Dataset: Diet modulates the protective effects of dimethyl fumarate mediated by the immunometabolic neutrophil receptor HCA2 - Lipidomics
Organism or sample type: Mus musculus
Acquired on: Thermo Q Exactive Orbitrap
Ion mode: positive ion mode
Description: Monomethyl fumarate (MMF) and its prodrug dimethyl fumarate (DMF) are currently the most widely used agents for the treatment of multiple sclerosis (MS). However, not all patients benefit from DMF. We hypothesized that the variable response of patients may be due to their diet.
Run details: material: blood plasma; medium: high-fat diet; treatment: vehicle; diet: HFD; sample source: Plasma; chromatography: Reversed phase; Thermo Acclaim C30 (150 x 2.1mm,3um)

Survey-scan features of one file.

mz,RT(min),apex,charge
1556.170,10.15,5.0e6,1
1576.160,10.15,3.4e6,1
1560.142,10.15,2.3e6,-
1197.871,10.15,1.8e6,-
773.515,10.15,1.6e6,-
884.573,10.15,1.4e6,-
1551.145,10.15,1.3e6,-
1573.161,10.15,1.2e6,-
1210.376,10.15,7.7e5,-
1604.197,10.21,1.0e7,1
1534.122,10.21,4.0e6,1
900.569,10.21,3.6e6,1
1589.195,10.21,3.2e6,-
1493.114,10.21,1.6e6,-
1508.100,10.21,1.3e6,-
1217.377,10.21,1.2e6,-
1609.654,10.21,1.1e6,-
1581.654,10.21,1.1e6,-
1599.155,10.21,1.1e6,-
1612.174,10.21,9.1e5,-
1216.368,10.21,7.9e5,-
750.543,10.28,9.8e6,1
1602.178,10.28,5.8e6,1
1632.194,10.28,2.6e6,-
1615.156,10.28,1.8e6,-
1628.197,10.33,8.9e6,1
834.535,10.33,8.5e6,1
862.629,10.33,7.9e6,1
1641.162,10.33,4.6e6,1
1624.155,10.33,2.3e6,1
1639.166,10.33,1.8e6,-
1649.158,10.33,1.1e6,1
1664.150,10.33,1.1e6,-
1637.659,10.33,9.9e5,-
833.653,10.40,1.1e7,-
629.550,10.40,8.3e6,-
1565.202,10.40,6.4e6,-
906.605,10.40,3.4e6,-
653.550,10.40,3.2e6,-
1223.364,10.40,3.1e6,2
1629.670,10.40,1.9e6,-
1616.159,10.47,1.1e7,1
826.557,10.47,3.4e6,-
1561.135,10.47,2.9e6,-
1661.157,10.47,2.7e6,1
1526.145,10.47,2.2e6,1
1581.192,10.47,2.0e6,-
1540.126,10.47,1.5e6,-
1990.924,10.47,1.0e6,-
843.583,10.52,9.1e6,1
1504.168,10.52,8.5e6,1
1586.133,10.52,8.4e6,1
700.526,10.52,4.7e6,-
1579.653,10.52,4.0e6,-
1528.165,10.52,3.8e6,1
1946.935,10.52,3.7e6,-
1149.849,10.52,3.5e6,-
1530.642,10.52,2.7e6,-
1555.184,10.52,2.6e6,-
1572.630,10.52,1.4e6,-
2325.718,10.52,1.1e6,-
658.540,10.58,1.1e7,1
1532.158,10.58,1.1e7,1
1921.931,10.58,7.8e6,2
1582.180,10.58,6.9e6,-
1956.927,10.58,4.1e6,1
1959.444,10.58,3.7e6,-
1955.927,10.58,2.2e6,-
1953.423,10.58,1.6e6,-
1965.424,10.58,1.4e6,-
1923.937,10.65,1.1e7,-
1162.356,10.65,1.1e7,1
760.473,10.65,5.0e6,-
850.552,10.65,4.4e6,1
760.452,10.65,3.2e6,-
1957.432,10.65,2.9e6,1
798.544,10.65,2.8e6,-
1610.129,10.65,2.8e6,1
1985.954,10.70,2.4e6,-
686.200,10.76,7.9e6,-
2402.755,10.76,5.8e6,-
1647.655,10.82,8.2e6,-
1619.969,10.82,7.2e6,-
757.625,10.82,6.3e6,1
603.535,10.82,4.8e6,1
792.558,10.82,4.2e6,1
2450.270,10.82,4.0e6,-
2014.996,10.82,3.6e6,-
405.042,10.82,3.5e6,2
1622.424,10.82,3.4e6,-
405.293,10.82,3.1e6,-
2422.768,10.82,2.5e6,-
270.085,10.82,2.3e6,-
2465.773,10.82,2.1e6,-
1614.162,10.82,2.0e6,1
2833.064,10.82,1.9e6,-
278.153,10.82,1.4e6,-
278.225,10.82,8.9e5,-
810.477,10.86,8.7e6,-
2847.071,10.86,5.0e6,1
1602.146,10.86,3.9e6,1
2834.577,10.86,2.8e6,2
821.589,10.86,2.5e6,-
2845.567,10.86,2.1e6,1
2426.759,10.86,1.9e6,-
270.196,10.86,1.6e6,-
278.082,10.86,1.4e6,-
1581.202,10.86,1.3e6,-
2858.070,10.92,7.4e6,-
1226.886,10.92,7.1e6,2
2858.564,10.92,5.5e6,-
2455.782,10.92,4.8e6,1
2044.462,10.92,2.8e6,-
2437.772,10.92,1.7e6,-
1631.184,10.96,1.1e7,2
2046.972,10.96,9.0e6,2
1237.379,10.96,6.3e6,2
796.618,10.96,5.3e6,-
1562.140,10.96,3.1e6,-
2458.776,10.96,1.7e6,-
2012.478,11.02,1.1e7,-
2012.981,11.02,9.9e6,-
1607.185,11.02,7.0e6,2
2407.789,11.02,5.4e6,1
2403.766,11.02,5.3e6,1
2392.765,11.07,8.9e6,-
2392.275,11.07,7.3e6,1
1990.482,11.07,7.3e6,-
1999.969,11.07,5.8e6,-
599.504,11.07,5.8e6,-
635.542,11.07,4.9e6,-
2394.782,11.07,4.7e6,-
748.587,11.07,3.7e6,-
1601.657,11.07,3.5e6,-
663.452,11.07,1.4e6,-
786.720,11.12,1.0e7,1
2383.290,11.12,7.8e6,1
2372.786,11.12,5.8e6,-
2775.571,11.12,3.9e6,-
2384.785,11.12,3.8e6,-
2628.973,11.12,2.2e6,-
1964.994,11.15,1.1e7,2
2751.591,11.15,9.3e6,1
1572.408,11.15,8.2e6,1
2763.076,11.15,8.1e6,1
1571.980,11.15,8.1e6,1
2762.586,11.15,6.1e6,1
2751.079,11.15,5.9e6,1
393.043,11.15,3.8e6,2
393.293,11.15,3.5e6,-
797.592,11.15,3.0e6,2
2377.262,11.15,2.9e6,1
262.085,11.15,2.4e6,-
262.196,11.15,1.8e6,-
269.918,11.15,1.6e6,-
269.847,11.15,1.6e6,-
1583.185,11.19,8.7e6,2
2378.768,11.19,2.8e6,-
2391.764,11.19,2.3e6,-
1530.142,11.19,2.3e6,-
263.418,11.19,6.4e5,-
2393.774,11.24,9.3e6,-
1986.968,11.24,8.4e6,2
1975.977,11.24,6.9e6,2
786.482,11.24,6.8e6,1
2368.780,11.24,6.0e6,2
1985.468,11.24,3.3e6,-
1985.968,11.24,2.6e6,-
603.534,11.24,2.4e6,-
744.555,11.24,2.4e6,-
2773.067,11.24,2.3e6,2
264.639,11.24,1.8e6,-
1604.195,11.24,1.7e6,1
264.527,11.24,1.5e6,-
818.603,11.29,1.1e7,-
1190.392,11.29,7.1e6,2
2373.251,11.29,3.8e6,-
1999.470,11.29,3.4e6,2
2776.054,11.29,3.0e6,-
653.547,11.29,1.6e6,-
2384.731,11.33,6.4e6,-
1585.654,11.33,5.7e6,2
1606.681,11.33,4.2e6,-
1536.101,11.33,3.8e6,-
2021.963,11.33,2.8e6,-
2385.225,11.33,2.7e6,-
2001.467,11.33,2.5e6,1
1628.669,11.33,2.5e6,2
2021.471,11.33,2.4e6,1
2374.744,11.33,1.9e6,-
637.554,11.33,1.8e6,-
769.592,11.33,7.9e5,-
1201.381,11.38,1.1e7,2
1576.127,11.38,7.3e6,1
605.551,11.38,3.1e6,1
790.532,11.38,3.1e6,-
1235.878,11.38,2.8e6,2
684.559,11.38,2.6e6,-
809.086,11.38,2.4e6,1
1213.377,11.38,1.9e6,2
1568.166,11.38,1.7e6,1
1468.890,11.38,1.5e6,1
845.650,11.38,1.1e6,-
1618.175,11.43,7.9e6,1
1662.164,11.43,3.7e6,1
1599.115,11.43,2.9e6,-
1630.657,11.43,1.7e6,-
611.541,11.43,1.5e6,-
1475.105,11.43,1.5e6,-
749.507,11.43,1.1e6,-
1640.670,11.43,9.4e5,-
848.616,11.49,9.7e6,1
824.557,11.49,4.2e6,1
893.560,11.49,2.2e6,1
944.557,11.49,2.2e6,-
827.589,11.49,2.0e6,-
900.572,11.49,1.8e6,-
753.612,11.49,1.4e6,-
890.589,11.49,9.7e5,-
866.538,11.49,9.4e5,-
782.571,11.55,6.6e6,1
819.605,11.55,5.5e6,-
806.568,11.55,1.3e6,1
772.584,11.55,1.1e6,-
756.557,11.55,5.5e5,-
835.668,11.60,1.0e7,-
745.623,11.60,4.5e6,1
844.618,11.60,3.5e6,1
1226.891,11.60,2.5e6,1
884.614,11.60,1.5e6,-
752.560,11.65,5.9e6,1
1602.142,11.65,4.3e6,1
1632.228,11.65,4.2e6,-
1530.148,11.65,3.4e6,-
1669.196,11.65,3.2e6,-
1634.242,11.65,3.2e6,1
766.537,11.65,3.2e6,-
874.571,11.65,3.0e6,1
796.585,11.65,2.9e6,-
1669.701,11.65,2.8e6,-
846.635,11.65,2.3e6,-
859.099,11.65,1.9e6,-
836.463,11.65,1.8e6,-
1605.160,11.65,1.8e6,-
1608.223,11.65,1.8e6,1
1654.206,11.65,1.7e6,-
1442.872,11.65,1.7e6,1
1704.192,11.65,1.4e6,1
1645.698,11.65,1.4e6,1
1623.673,11.65,1.3e6,1
2086.987,11.65,1.1e6,-
1286.394,11.65,1.0e6,-
1245.403,11.65,7.4e5,-
1599.212,11.70,6.0e6,1
1276.404,11.70,5.0e6,2
1556.162,11.70,4.8e6,1
1694.708,11.70,4.6e6,1
1610.219,11.70,4.3e6,1
837.684,11.70,3.5e6,-
1682.207,11.70,3.5e6,2
2089.515,11.70,3.4e6,-
812.680,11.70,2.8e6,-
2100.508,11.70,2.6e6,-
2113.014,11.70,2.4e6,-
1648.671,11.70,2.1e6,-
2506.818,11.70,2.0e6,-
1657.702,11.70,2.0e6,1
1762.194,11.70,1.8e6,1
1656.233,11.70,1.7e6,-
1310.898,11.70,1.5e6,2
1716.700,11.70,1.5e6,-
1239.393,11.70,1.3e6,2
2481.805,11.70,1.3e6,1
2074.992,11.70,1.2e6,2
2065.012,11.70,1.2e6,1
1729.204,11.70,1.1e6,-
2456.797,11.70,1.1e6,-
1687.183,11.70,1.1e6,1
2046.976,11.70,8.5e5,-
1679.192,11.70,7.7e5,-
1264.401,11.76,5.2e6,2
1670.707,11.76,4.9e6,1
1252.400,11.76,4.0e6,2
1659.225,11.76,3.7e6,1
2090.017,11.76,3.5e6,-
2088.005,11.76,2.5e6,2
1738.195,11.76,2.2e6,1
1298.898,11.76,2.0e6,2
1586.216,11.76,1.6e6,-
1636.161,11.76,1.2e6,2
1637.693,11.76,1.1e6,2
2082.994,11.76,1.1e6,-
847.097,11.76,1.0e6,-
1692.695,11.76,9.7e5,-
895.666,11.76,9.0e5,-
1663.691,11.76,9.0e5,2
766.573,11.76,8.3e5,-
2070.987,11.76,8.2e5,-
926.586,11.82,8.5e6,1
797.655,11.82,6.4e6,1
1613.168,11.82,5.2e6,-
1588.161,11.82,4.0e6,1
1630.209,11.82,2.3e6,1
635.540,11.82,1.9e6,-
1615.180,11.82,1.7e6,-
1652.680,11.82,1.3e6,2
1286.900,11.82,1.2e6,-
836.110,11.82,9.4e5,-
1246.406,11.82,7.5e5,-
902.586,11.88,6.8e6,1
791.615,11.88,3.1e6,-
798.541,11.88,1.9e6,-
850.571,11.88,1.4e6,-
1714.191,11.88,1.4e6,1
919.576,11.88,1.1e6,1
944.582,11.88,1.1e6,-
1578.183,11.88,1.1e6,1
842.600,11.88,1.0e6,-
1219.397,11.88,1.0e6,-
1629.198,11.88,9.4e5,-
819.638,11.88,8.1e5,-
1206.892,11.88,6.4e5,-
816.588,11.93,4.8e6,1
1580.197,11.93,2.6e6,1
613.556,11.93,2.5e6,-
1558.214,11.93,2.2e6,1
1604.199,11.93,1.8e6,1
1532.201,11.93,1.6e6,1
1554.184,11.93,1.5e6,1
877.573,11.93,1.4e6,-
829.606,11.93,5.9e5,1
971.577,11.93,5.0e5,-
1208.401,11.93,4.7e5,-
1195.396,11.93,4.4e5,-
742.574,11.98,8.7e6,1
848.652,11.98,2.1e6,-
1636.233,11.98,1.2e6,1
803.628,11.98,9.1e5,-
893.563,11.98,5.9e5,-
918.561,11.98,4.6e5,-
864.574,11.98,3.2e5,-
864.647,12.03,5.0e6,1
771.639,12.03,1.4e6,-
746.537,12.03,1.1e6,1
900.571,12.03,9.9e5,1
872.653,12.03,9.8e5,1
1468.890,12.03,9.3e5,1
1593.200,12.03,9.1e5,-
886.629,12.03,7.7e5,1
824.699,12.03,7.0e5,-
1570.218,12.03,6.8e5,-
1632.194,12.03,6.6e5,-
1514.188,12.03,6.6e5,1
1492.210,12.03,5.9e5,1
824.537,12.03,5.9e5,-
892.557,12.03,5.7e5,-
1038.561,12.03,5.3e5,-
853.565,12.03,5.1e5,-
793.621,12.03,4.4e5,-
1567.185,12.03,3.5e5,-
972.547,12.03,3.4e5,-
1106.548,12.03,2.3e5,-
914.587,12.08,4.0e6,1
754.575,12.08,1.7e6,1
904.557,12.08,6.8e5,1
1490.872,12.08,6.2e5,1
982.574,12.08,5.6e5,1
862.574,12.08,5.5e5,-
808.619,12.08,4.9e5,-
709.517,12.08,4.5e5,1
563.466,12.08,4.2e5,-
932.582,12.08,3.0e5,-
968.557,12.08,2.2e5,-
861.685,12.14,1.7e6,1
780.552,12.14,9.7e5,1
827.665,12.14,6.5e5,-
883.668,12.14,6.3e5,1
804.551,12.14,5.8e5,-
805.599,12.14,3.2e5,-
1631.195,12.14,3.1e5,-
1012.543,12.14,2.1e5,-
794.571,12.19,1.0e7,1
691.528,12.19,5.4e6,1
639.497,12.19,5.1e6,1
653.551,12.19,2.2e6,1
686.573,12.19,1.6e6,-
634.542,12.19,1.5e6,1
816.552,12.19,1.4e6,1
669.546,12.19,1.1e6,-
838.539,12.19,8.4e5,-
617.515,12.19,6.4e5,-
1385.096,12.19,4.7e5,1
724.528,12.19,3.6e5,-
637.556,12.24,3.3e6,1
702.544,12.24,1.7e6,1
589.481,12.24,1.6e6,1
822.541,12.24,1.5e6,-
770.570,12.24,1.4e6,1
1477.122,12.24,8.6e5,1
629.551,12.24,5.9e5,-
